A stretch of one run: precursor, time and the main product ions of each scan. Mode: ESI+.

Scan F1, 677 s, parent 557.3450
376.332 (100), 432.223 (94), 265.102 (86), 516.168 (86), 359.210 (78), 313.172 (72), 277.131 (68), 197.789 (66), 233.202 (66), 473.268 (66), 399.246 (64), 89.059 (58), 517.240 (58), 539.373 (58), 348.227 (56), 393.436 (50), 457.305 (48), 467.276 (48), 482.286 (48), 516.261 (44), 455.341 (42), 500.372 (42), 449.290 (40), 456.817 (40), 147.075 (38), 245.936 (38), 277.021 (38), 352.303 (38), 406.301 (38), 448.242 (38), 516.325 (38), 267.048 (36)

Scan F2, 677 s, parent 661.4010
328.226 (100), 493.323 (96), 561.220 (86), 399.303 (78), 262.120 (75), 302.146 (75), 499.240 (73), 579.110 (71), 512.160 (65), 599.390 (63), 490.867 (59), 264.934 (53), 473.130 (53), 101.056 (51), 97.103 (49), 421.173 (49), 589.335 (49), 620.350 (49), 296.183 (47), 483.776 (45), 569.496 (45), 385.187 (43), 406.254 (43), 428.665 (43), 436.317 (43), 474.243 (43), 311.290 (41), 479.292 (41), 644.412 (41), 310.196 (39), 330.841 (39), 199.159 (37), 492.951 (37), 535.240 (37)

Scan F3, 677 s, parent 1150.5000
1150.489 (100), 1064.918 (30), 1021.311 (19), 497.407 (15), 1032.231 (11), 447.201 (10), 707.235 (8), 1075.343 (8), 312.191 (8), 1142.283 (8), 934.481 (7), 1003.443 (7), 1017.138 (7), 1106.260 (7), 1067.254 (7), 1133.529 (7), 397.087 (7), 1105.587 (7), 571.160 (6), 946.150 (6), 1075.172 (6), 529.938 (6), 580.659 (5), 585.125 (5), 746.032 (5), 856.900 (5), 1148.011 (5), 682.154 (5), 770.409 (5)

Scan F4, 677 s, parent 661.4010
280.009 (100), 653.267 (95), 545.439 (86), 429.232 (65), 249.164 (48), 161.078 (45), 598.951 (40), 543.124 (38), 657.047 (38), 271.190 (37), 425.192 (37), 560.160 (35), 305.098 (34), 468.529 (34), 186.121 (32), 188.080 (32), 405.213 (32), 447.116 (32), 493.293 (32), 533.516 (32), 221.095 (31), 344.714 (31), 476.323 (31), 601.331 (31), 615.277 (31), 615.319 (31), 619.421 (31), 621.168 (31), 515.117 (29), 547.207 (29), 624.370 (29), 270.090 (28), 602.383 (28), 621.249 (28), 656.382 (28)

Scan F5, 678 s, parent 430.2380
318.149 (100), 318.138 (92), 303.141 (65), 317.145 (56), 169.116 (52), 189.020 (49), 301.146 (45), 302.148 (43), 241.199 (41), 140.004 (34), 290.226 (33), 172.012 (33), 189.006 (32), 301.061 (32), 222.108 (29), 349.211 (27), 391.075 (27), 402.414 (26), 301.198 (24), 149.020 (22), 207.208 (22), 100.111 (21), 158.963 (21), 129.052 (20), 304.204 (19), 300.268 (18), 328.217 (18), 411.319 (18), 313.116 (17), 389.186 (17), 317.129 (16), 349.160 (16), 318.117 (15), 357.131 (15), 407.358 (15), 415.483 (15)

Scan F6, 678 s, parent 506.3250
222.110 (100), 506.323 (12), 222.079 (8), 223.111 (8), 101.123 (7), 185.154 (6), 433.336 (6), 322.361 (6), 211.113 (5), 376.338 (5), 490.225 (5), 117.096 (5), 171.078 (5), 465.303 (5), 207.096 (5), 283.181 (5), 88.115 (4), 262.175 (4), 285.141 (4), 393.235 (4), 100.115 (4), 261.134 (4), 311.036 (4), 193.018 (4), 489.327 (4), 373.197 (4), 423.182 (4), 109.107 (4), 138.090 (4), 209.169 (4), 214.161 (4), 285.248 (4), 422.239 (4), 148.049 (3), 161.129 (3), 145.101 (3)

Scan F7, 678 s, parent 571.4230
536.397 (100), 133.094 (75), 327.306 (74), 85.068 (52), 428.251 (52), 531.336 (52), 554.496 (51), 289.153 (48), 413.012 (46), 397.317 (43), 89.061 (42), 351.097 (42), 125.134 (39), 359.206 (39), 408.424 (39), 484.772 (39), 145.106 (38), 530.238 (38), 383.269 (36), 513.300 (36), 330.190 (35), 426.292 (35), 545.297 (35), 288.320 (33), 313.274 (33), 425.291 (33), 472.144 (32), 512.433 (32), 517.289 (32), 212.047 (29), 553.419 (29)

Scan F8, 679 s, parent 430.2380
318.136 (100), 302.150 (95), 93.075 (60), 389.253 (59), 141.101 (56), 169.115 (56), 311.293 (49), 317.132 (48), 204.175 (47), 412.338 (41), 189.033 (39), 389.230 (35), 304.163 (32), 319.147 (32), 389.321 (31), 303.160 (29), 371.328 (29), 390.291 (29), 327.335 (27), 318.157 (26), 133.110 (23), 363.276 (23), 106.063 (23), 189.012 (23), 357.211 (23), 389.296 (23), 390.221 (23), 304.231 (22), 390.324 (22), 243.065 (21), 315.233 (21), 317.149 (20), 171.003 (20), 109.094 (19), 307.065 (19), 389.176 (19)

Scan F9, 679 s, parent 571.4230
199.079 (100), 512.437 (61), 167.036 (60), 413.247 (39), 531.238 (38), 420.247 (35), 242.861 (34), 338.337 (34), 368.114 (34), 412.235 (33), 514.730 (33), 163.080 (32), 222.926 (31), 448.818 (31), 164.084 (29), 273.137 (29), 272.897 (27), 535.392 (27), 232.897 (26), 303.187 (26), 403.182 (26), 444.193 (26), 531.341 (25), 205.138 (24), 251.180 (24), 308.955 (24), 313.178 (24), 320.756 (24), 395.242 (24), 482.297 (24), 531.196 (24), 533.395 (24), 536.386 (24), 426.300 (22), 535.364 (22)

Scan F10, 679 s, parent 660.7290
220.187 (100), 638.385 (95), 625.473 (89), 614.417 (77), 503.328 (73), 138.023 (70), 574.432 (70), 486.018 (66), 602.098 (62), 117.962 (61), 495.180 (54), 615.358 (52), 238.904 (46), 405.977 (46), 235.094 (45), 143.085 (43), 621.156 (43), 194.115 (41), 521.455 (41), 638.866 (41), 643.393 (41), 101.057 (39), 265.104 (37), 437.319 (37), 521.415 (37), 198.190 (36), 472.267 (36), 532.466 (36), 408.164 (34), 514.087 (34), 568.692 (34), 621.194 (34)

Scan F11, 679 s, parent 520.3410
236.130 (100), 236.120 (93), 237.138 (16), 137.020 (16), 116.070 (14), 471.063 (10), 392.109 (9), 399.123 (9), 502.439 (8), 195.066 (8), 481.319 (8), 419.233 (8), 437.259 (8), 137.027 (7), 253.125 (7), 447.346 (7), 148.067 (7), 202.857 (7), 286.179 (7), 393.327 (7), 140.069 (7), 293.197 (7), 294.185 (7), 297.243 (7), 385.179 (6), 433.304 (6), 126.130 (6), 249.069 (6), 269.213 (6), 289.187 (6), 398.144 (6), 139.111 (6), 394.288 (6), 405.147 (6), 463.319 (6), 503.428 (6)

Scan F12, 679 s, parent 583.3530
522.400 (100), 317.325 (62), 131.105 (57), 300.145 (49), 534.001 (42), 246.033 (39), 547.408 (34), 228.042 (33), 168.063 (32), 471.178 (32), 89.063 (30), 343.657 (30), 397.235 (30), 548.436 (30), 548.479 (30), 223.124 (29), 133.083 (28), 455.289 (28), 510.273 (28), 265.091 (27), 310.201 (27), 385.184 (25), 441.248 (25), 510.156 (25), 547.273 (25), 374.366 (24), 494.360 (24)

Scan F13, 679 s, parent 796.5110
796.500 (100), 768.424 (22), 624.398 (9), 427.102 (9), 779.482 (7), 414.207 (7), 638.833 (7), 564.503 (6), 485.318 (5), 528.157 (5), 626.497 (5), 779.265 (5), 715.961 (5), 780.461 (5), 787.030 (5), 312.167 (5), 597.409 (5), 520.352 (4), 656.033 (4), 475.211 (4), 502.475 (4), 617.866 (4), 620.096 (4), 621.176 (4), 354.102 (4), 641.062 (4), 737.261 (4)

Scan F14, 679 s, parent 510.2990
301.143 (100), 210.187 (80), 398.191 (71), 475.386 (58), 250.173 (37), 210.196 (28), 251.243 (25), 421.326 (24), 250.184 (22), 225.111 (20), 265.095 (19), 115.074 (17), 236.163 (16), 257.237 (15), 492.303 (14), 133.091 (13), 196.172 (13), 268.126 (13), 476.426 (13), 93.075 (12), 232.165 (12), 357.238 (12), 405.300 (12), 180.168 (11), 189.022 (11), 340.299 (11), 398.348 (11), 107.967 (10), 267.111 (10), 274.731 (10), 282.256 (10), 383.198 (10), 399.204 (10), 402.241 (10), 433.219 (10), 467.207 (10)

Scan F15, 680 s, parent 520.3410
236.126 (100), 296.285 (6), 237.125 (5), 397.122 (5), 397.142 (4), 378.224 (3)

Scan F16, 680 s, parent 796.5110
796.503 (100), 527.219 (14), 734.666 (13), 553.952 (13), 751.293 (10), 595.680 (10), 345.068 (9), 372.176 (8), 270.167 (8), 750.076 (8), 321.061 (7), 676.418 (7), 703.437 (7), 735.018 (7), 737.262 (7), 678.234 (7), 782.175 (7), 457.151 (7), 431.312 (6), 529.318 (6), 457.308 (6), 162.079 (6), 518.195 (6), 757.182 (6), 716.495 (5), 243.068 (5), 666.492 (5), 721.341 (5)

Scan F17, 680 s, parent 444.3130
403.219 (100), 399.208 (92), 404.209 (89), 404.264 (78), 403.202 (61), 156.949 (53), 262.256 (53), 244.130 (50), 426.326 (50), 193.114 (49), 276.082 (47), 362.899 (46), 133.108 (43), 405.199 (40), 199.108 (38), 276.139 (37), 317.132 (37), 394.358 (37), 329.182 (35), 385.180 (34), 210.152 (32), 429.128 (32), 87.974 (31), 96.090 (31), 151.069 (31), 226.151 (31), 248.096 (31), 192.105 (29), 201.089 (29), 237.138 (29), 339.307 (29), 403.297 (29), 109.098 (28), 261.088 (28), 277.093 (28), 341.022 (28)

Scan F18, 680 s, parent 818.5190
633.390 (100), 756.336 (49), 509.050 (48), 655.708 (46), 644.293 (40), 734.477 (38), 766.428 (36), 584.160 (33), 553.427 (30), 729.306 (30), 738.487 (30), 727.367 (29), 262.113 (28), 631.291 (27), 500.695 (26), 708.292 (26), 423.269 (23), 641.430 (23), 736.951 (23), 803.467 (23), 729.384 (22), 405.204 (21), 411.195 (21), 457.305 (21), 493.377 (21), 628.241 (21), 710.018 (21), 723.426 (21), 775.480 (21)

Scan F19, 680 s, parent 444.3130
277.105 (100), 403.274 (93), 315.164 (84), 403.323 (82), 403.235 (80), 207.109 (70), 159.085 (59), 318.124 (59), 329.241 (59), 288.197 (54), 81.074 (52), 363.044 (50), 218.875 (46), 301.200 (45), 95.049 (43), 259.047 (43), 317.288 (43), 363.672 (43), 389.169 (41), 129.072 (39), 146.999 (39), 359.356 (39), 207.137 (38), 227.104 (38), 228.964 (38), 229.890 (38), 321.142 (38), 347.255 (38), 391.342 (38), 92.059 (36), 95.088 (36), 109.096 (36), 177.128 (36), 219.214 (36), 247.231 (36), 316.160 (36)

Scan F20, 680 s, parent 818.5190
818.531 (100), 774.300 (10), 715.998 (9), 614.914 (8), 107.964 (8), 710.795 (7), 89.062 (6), 368.080 (6), 497.272 (6), 369.098 (5), 736.781 (5), 446.276 (5), 702.952 (5), 803.840 (5), 809.283 (5), 447.080 (5), 631.260 (5), 762.521 (5), 645.341 (4), 424.745 (4), 524.237 (4), 432.835 (4), 574.236 (4), 281.133 (4), 486.311 (4), 742.495 (4), 138.126 (4), 592.244 (4), 426.295 (4), 506.208 (4), 521.105 (4), 553.159 (4), 645.275 (4), 674.123 (4), 743.418 (4), 801.559 (4)

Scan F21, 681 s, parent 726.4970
164.007 (100), 683.472 (59), 586.500 (57), 499.299 (46), 180.113 (45), 514.282 (38), 585.492 (38), 120.967 (37), 651.411 (29), 548.409 (27), 586.272 (27), 720.435 (27), 494.378 (26), 709.353 (25), 301.885 (24), 587.526 (22), 157.123 (21), 548.975 (21), 633.289 (21), 685.407 (21), 238.152 (20), 457.002 (20), 544.394 (20), 592.251 (20), 435.859 (19), 436.335 (19), 563.494 (18), 603.915 (18), 248.166 (17), 260.239 (17), 470.277 (17), 585.469 (17), 649.917 (17), 209.129 (16), 353.279 (16), 503.307 (16)

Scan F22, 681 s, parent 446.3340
245.200 (100), 406.232 (88), 350.231 (86), 374.316 (81), 146.063 (76), 85.067 (69), 365.935 (62), 201.171 (60), 429.248 (60), 146.031 (57), 226.154 (57), 165.077 (55), 207.037 (55), 263.260 (52), 348.940 (52), 386.225 (52), 161.023 (50), 304.089 (50), 154.045 (48), 405.203 (48), 429.335 (48), 438.048 (48), 204.808 (45), 429.318 (45), 125.134 (43), 151.146 (43), 289.167 (43), 334.075 (43), 341.142 (43), 345.213 (43), 359.326 (43)

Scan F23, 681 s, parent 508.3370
383.214 (100), 368.819 (42), 273.022 (27), 334.166 (27), 363.142 (23), 199.764 (22), 225.102 (21), 341.040 (20), 452.237 (19), 71.088 (18), 232.165 (18), 463.297 (18), 113.069 (17), 245.234 (17), 307.271 (17), 318.254 (17), 409.270 (17), 327.276 (16), 192.105 (15), 351.974 (15), 419.007 (15), 171.138 (15), 196.087 (15), 471.243 (15), 100.119 (14), 133.107 (14), 171.028 (14), 218.027 (14), 229.143 (14), 241.216 (14), 351.105 (14), 354.158 (14), 383.199 (14), 467.371 (14), 154.066 (13), 217.016 (13)

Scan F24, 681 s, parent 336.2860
214.219 (100), 296.301 (57), 81.070 (41), 95.085 (34), 145.106 (31), 121.111 (24), 233.071 (23), 214.229 (20), 296.282 (20), 107.088 (18), 95.094 (17), 105.074 (15), 128.109 (15), 137.137 (15), 254.162 (15), 132.098 (14), 263.242 (13), 67.058 (13), 165.061 (13), 215.226 (12), 123.118 (12), 135.112 (12), 131.975 (11), 100.079 (11), 111.075 (11), 149.132 (11), 195.110 (10), 107.093 (10), 277.182 (9), 96.092 (9), 128.971 (9), 317.899 (9), 83.094 (8), 98.978 (8), 168.179 (8), 291.096 (8)

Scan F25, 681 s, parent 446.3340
405.195 (100), 143.073 (54), 235.096 (53), 249.178 (52), 371.736 (44), 143.080 (43), 405.280 (40), 126.045 (38), 240.139 (37), 329.249 (34), 365.227 (31), 428.341 (30), 111.118 (29), 401.313 (28), 399.158 (27), 211.037 (26), 364.118 (26), 167.139 (24), 233.151 (22), 235.135 (22), 374.281 (22), 401.177 (22), 217.046 (21), 410.096 (21), 413.670 (21), 97.105 (20), 248.020 (19), 277.182 (19), 301.283 (19), 359.296 (19), 386.184 (19), 204.177 (18), 221.230 (18), 242.864 (18), 257.074 (18), 364.263 (18)

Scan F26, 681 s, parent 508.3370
341.212 (100), 380.184 (93), 468.252 (84), 366.414 (79), 234.150 (74), 281.135 (74), 378.331 (72), 467.779 (70), 173.159 (67), 190.168 (67), 129.059 (65), 357.229 (63), 227.055 (60), 255.070 (58), 182.073 (57), 322.334 (56), 408.156 (56), 267.116 (53), 433.187 (53), 182.081 (51), 226.259 (51), 322.120 (51), 475.195 (51), 491.335 (51), 95.086 (49), 109.104 (49), 112.122 (49), 251.203 (49), 467.003 (49), 467.164 (49), 131.086 (47), 226.159 (47), 257.258 (47), 373.298 (47), 420.321 (47), 441.246 (47)

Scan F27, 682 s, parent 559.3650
559.360 (100), 519.257 (61), 439.301 (50), 345.158 (49), 513.310 (43), 519.344 (40), 438.266 (39), 460.301 (38), 223.037 (35), 256.052 (35), 541.520 (32), 389.272 (30), 543.360 (30), 189.019 (29), 203.073 (29), 247.063 (29), 184.986 (26), 541.395 (25), 105.032 (22), 137.058 (22), 134.959 (21), 208.109 (21), 260.932 (21), 321.097 (21), 425.100 (21), 372.945 (20), 541.248 (20), 235.135 (19), 286.133 (19)

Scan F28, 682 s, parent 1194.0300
325.142 (100), 984.434 (83), 443.256 (80), 1078.286 (80), 756.454 (73), 749.035 (70), 1110.485 (67), 618.082 (63), 1067.192 (63), 1100.141 (63), 1167.463 (63), 1122.741 (60)

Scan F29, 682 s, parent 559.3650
559.359 (100), 398.365 (34), 335.054 (31), 518.210 (30), 327.294 (29), 518.364 (28), 519.236 (25), 138.067 (24), 479.232 (20), 189.048 (19), 358.155 (18), 414.341 (18), 524.619 (18), 117.088 (18), 322.100 (18), 473.357 (18), 454.557 (17), 103.079 (16), 252.236 (16), 263.008 (16), 503.834 (16), 151.138 (15), 519.310 (15), 530.351 (15), 205.108 (14), 359.308 (14), 519.260 (14), 450.242 (14), 137.020 (13), 211.046 (13), 358.310 (13), 515.416 (13), 518.340 (13), 542.491 (13), 125.094 (13)

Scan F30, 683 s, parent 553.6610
525.312 (100), 133.091 (67), 309.280 (59), 117.094 (49), 449.252 (46), 504.255 (46), 87.046 (44), 248.235 (43), 285.281 (42), 291.181 (42), 195.142 (37), 535.397 (35), 248.062 (34), 240.190 (33), 292.946 (33), 309.269 (33), 309.288 (32), 185.082 (30), 238.038 (30), 536.095 (30), 211.065 (29), 256.832 (29), 389.943 (29), 492.542 (29), 71.012 (27), 103.032 (27), 165.167 (27), 386.130 (27), 473.092 (27), 479.283 (27), 155.010 (25), 416.267 (25), 427.211 (25), 488.382 (25)

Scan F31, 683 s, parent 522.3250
481.122 (100), 163.152 (93), 422.201 (93), 487.380 (93), 202.129 (91), 203.145 (84), 95.095 (80), 315.165 (80), 459.343 (73), 210.152 (66), 350.920 (64), 210.127 (62), 339.259 (62), 252.972 (61), 429.297 (59), 113.109 (57), 481.207 (54), 329.166 (52), 95.088 (48), 446.950 (43), 483.159 (43), 128.068 (41), 149.102 (41), 268.060 (41), 89.061 (39), 267.259 (39), 193.127 (37), 205.082 (37), 210.109 (37)

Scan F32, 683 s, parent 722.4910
359.162 (100), 630.210 (80), 223.095 (75), 232.183 (62), 223.152 (57), 365.078 (57), 397.108 (52), 705.291 (43), 477.207 (42), 285.189 (40), 487.930 (40), 190.051 (38), 298.245 (38), 399.466 (38), 531.853 (38), 636.365 (38), 683.034 (38), 620.240 (37), 641.197 (37), 418.311 (35), 634.204 (35), 460.284 (34), 548.150 (34), 677.291 (34), 185.081 (32), 433.261 (32), 497.056 (32)

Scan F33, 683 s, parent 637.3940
637.391 (100), 449.287 (10), 245.137 (8), 378.978 (8), 103.070 (7), 555.406 (7), 211.087 (6), 593.290 (6), 188.060 (6), 150.134 (5), 552.402 (5), 609.400 (5), 280.983 (5), 391.238 (5), 219.133 (5), 477.317 (5), 494.181 (5), 499.675 (5), 434.944 (5), 164.020 (5), 271.207 (5), 433.210 (5), 551.135 (5), 619.433 (5), 633.928 (4)

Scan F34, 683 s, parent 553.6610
407.294 (100), 133.085 (89), 522.367 (86), 553.661 (73), 262.148 (68), 472.247 (59), 262.161 (54), 536.376 (47), 506.504 (42), 333.889 (41), 107.050 (40), 253.160 (37), 123.111 (36), 425.289 (36), 542.677 (36), 380.827 (33), 98.060 (31), 273.162 (31), 298.151 (31), 221.150 (26), 384.257 (25), 181.040 (24), 289.192 (24), 370.235 (24), 394.754 (24), 309.272 (23), 188.926 (22), 210.155 (22)

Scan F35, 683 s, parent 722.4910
525.310 (100), 551.186 (98), 321.861 (75), 713.147 (75), 616.385 (70), 506.358 (62), 526.496 (60), 581.496 (60), 191.181 (52), 562.393 (50), 682.333 (48), 637.688 (47), 147.109 (45), 426.291 (45), 302.309 (43), 578.169 (43), 111.010 (42), 185.077 (42), 706.395 (42), 248.144 (40), 693.449 (40), 432.097 (38), 112.111 (37), 124.078 (37), 147.046 (37), 147.118 (37), 359.181 (37), 440.265 (37), 553.308 (37), 628.253 (37), 682.023 (37), 240.035 (35), 305.127 (35), 471.257 (35), 549.813 (35), 89.061 (33)

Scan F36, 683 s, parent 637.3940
637.393 (100), 619.361 (13), 574.351 (11), 495.338 (10), 464.470 (10), 577.424 (10), 412.082 (9), 215.140 (8), 384.250 (8), 374.902 (7), 449.277 (7), 549.187 (7), 592.413 (7), 145.126 (6), 522.146 (6), 575.299 (6), 111.086 (6), 186.123 (6), 213.099 (6), 232.081 (6), 453.284 (6), 474.345 (6), 510.205 (6), 575.331 (6), 278.180 (6), 352.104 (6), 423.300 (6), 450.288 (6), 467.833 (6)

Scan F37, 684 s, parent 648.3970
516.368 (100), 620.902 (56), 469.097 (42), 340.268 (41), 511.409 (41), 414.172 (37), 392.837 (35), 551.535 (35), 415.155 (34), 421.275 (34), 503.230 (34), 561.208 (33), 590.233 (33), 590.842 (33), 117.089 (32), 451.324 (32), 522.245 (32), 620.401 (32), 345.905 (30), 483.229 (30), 537.404 (30), 237.141 (28), 626.720 (28), 331.111 (27), 591.345 (27), 630.539 (27), 271.149 (25), 508.424 (25), 534.700 (25), 296.011 (24), 437.962 (24), 541.317 (24), 549.391 (24), 591.238 (24), 631.862 (24)

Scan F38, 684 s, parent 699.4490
699.439 (100), 636.359 (21), 608.351 (11), 560.211 (11), 520.309 (10), 481.186 (9), 271.257 (9), 459.271 (8), 643.333 (8), 659.253 (8), 354.180 (8), 636.194 (8), 283.114 (7), 89.057 (7), 281.251 (7), 290.148 (7), 462.290 (7), 680.737 (7), 686.758 (7), 189.130 (7), 203.027 (7), 270.187 (7), 511.238 (7), 511.538 (7), 543.397 (7), 565.435 (7), 618.981 (7), 371.127 (6), 377.079 (6)

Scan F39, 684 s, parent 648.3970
375.042 (100), 598.066 (68), 198.080 (67), 526.171 (60), 267.171 (52), 421.279 (52), 539.809 (51), 608.297 (45), 289.113 (42), 620.920 (42), 535.347 (41), 550.233 (41), 193.082 (37), 237.112 (36), 541.180 (36), 470.283 (33), 478.282 (33), 366.200 (32), 474.364 (32), 598.878 (32), 633.746 (32), 233.099 (27), 458.263 (27), 507.411 (27), 238.109 (26), 466.266 (26), 637.098 (26)

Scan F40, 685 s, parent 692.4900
551.508 (100), 140.077 (42), 571.161 (34), 540.868 (30), 552.500 (29), 230.156 (27), 331.169 (22), 445.281 (22), 360.236 (22), 199.803 (17), 282.840 (14), 674.447 (14), 629.440 (13), 637.265 (13), 601.336 (12), 629.395 (12), 275.156 (11), 292.139 (11), 365.095 (11), 371.161 (11), 422.367 (11), 113.116 (10), 365.250 (10), 115.086 (10), 548.213 (10), 649.432 (10), 552.529 (9), 611.931 (9), 213.107 (9), 263.195 (9), 432.233 (9), 515.830 (9), 540.810 (9), 599.909 (9), 664.951 (9), 614.162 (9)

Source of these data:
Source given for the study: cover crops
Preparation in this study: Root exudates analyzed by UPLC coupled to Xevo G2-XS Q-TOF mass spectrometer in fast DDA mode.
Study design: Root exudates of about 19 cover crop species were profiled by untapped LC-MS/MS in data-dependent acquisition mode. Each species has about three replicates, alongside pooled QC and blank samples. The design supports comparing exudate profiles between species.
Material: root exudate
Study: CoverCrop RootExudates LCMS/MS DDA
